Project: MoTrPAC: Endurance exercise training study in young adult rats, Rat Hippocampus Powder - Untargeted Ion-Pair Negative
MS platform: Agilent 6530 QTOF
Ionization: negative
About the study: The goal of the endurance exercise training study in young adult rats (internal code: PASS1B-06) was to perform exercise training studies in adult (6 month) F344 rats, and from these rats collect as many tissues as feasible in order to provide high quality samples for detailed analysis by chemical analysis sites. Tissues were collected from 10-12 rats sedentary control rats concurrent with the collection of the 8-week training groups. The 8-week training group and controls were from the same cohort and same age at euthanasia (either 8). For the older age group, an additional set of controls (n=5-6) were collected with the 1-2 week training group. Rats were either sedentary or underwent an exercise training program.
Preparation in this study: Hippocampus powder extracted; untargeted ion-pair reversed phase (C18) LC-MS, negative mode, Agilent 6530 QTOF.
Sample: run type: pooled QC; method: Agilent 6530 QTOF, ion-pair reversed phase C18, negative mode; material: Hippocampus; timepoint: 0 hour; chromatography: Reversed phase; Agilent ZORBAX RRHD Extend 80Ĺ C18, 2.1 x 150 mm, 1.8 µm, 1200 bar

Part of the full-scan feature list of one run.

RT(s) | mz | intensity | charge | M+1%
58 | 1037.932 | 2.6e3 | - | -
60 | 593.020 | 8.8e3 | - | -
60 | 710.995 | 2.8e3 | - | -
60 | 545.011 | 2.5e3 | - | -
61 | 1018.997 | 1.3e4 | - | -
61 | 675.017 | 1.3e4 | - | -
61 | 1101.002 | 1.2e4 | - | -
61 | 1037.011 | 5.8e3 | - | -
61 | 709.014 | 5.7e3 | - | -
61 | 1134.989 | 4.9e3 | - | -
61 | 970.994 | 4.8e3 | - | -
61 | 939.022 | 4.1e3 | - | -
61 | 865.014 | 3.9e3 | - | -
61 | 1068.977 | 3.3e3 | - | -
61 | 1160.992 | 3.2e3 | - | -
61 | 642.985 | 3.2e3 | - | -
61 | 1152.971 | 2.7e3 | - | -
61 | 1004.022 | 2.7e3 | - | -
61 | 953.981 | 2.6e3 | - | -
61 | 817.020 | 2.6e3 | - | -
61 | 822.960 | 2.5e3 | - | -
62 | 1142.018 | 1.4e4 | - | -
62 | 1052.987 | 4.2e3 | 1 | 49
63 | 1182.510 | 3.0e3 | - | -
63 | 1119.015 | 2.9e3 | - | -
64 | 650.007 | 2.5e4 | 1 | 60
64 | 553.033 | 4.3e3 | - | -
65 | 387.024 | 4.7e4 | 1 | 13
65 | 680.951 | 2.1e4 | 1 | 19
65 | 402.998 | 1.8e4 | 1 | 17
65 | 500.974 | 1.4e4 | 1 | 14
65 | 778.928 | 7.7e3 | 1 | 28
65 | 1190.944 | 6.1e3 | - | -
65 | 1041.977 | 5.6e3 | - | -
65 | 1082.979 | 5.2e3 | 1 | 70
65 | 1018.014 | 4.5e3 | - | -
65 | 985.001 | 4.4e3 | - | -
65 | 1075.491 | 4.1e3 | 1 | 59
65 | 1131.970 | 3.8e3 | 2 | 85
65 | 1180.956 | 3.0e3 | 1 | 82
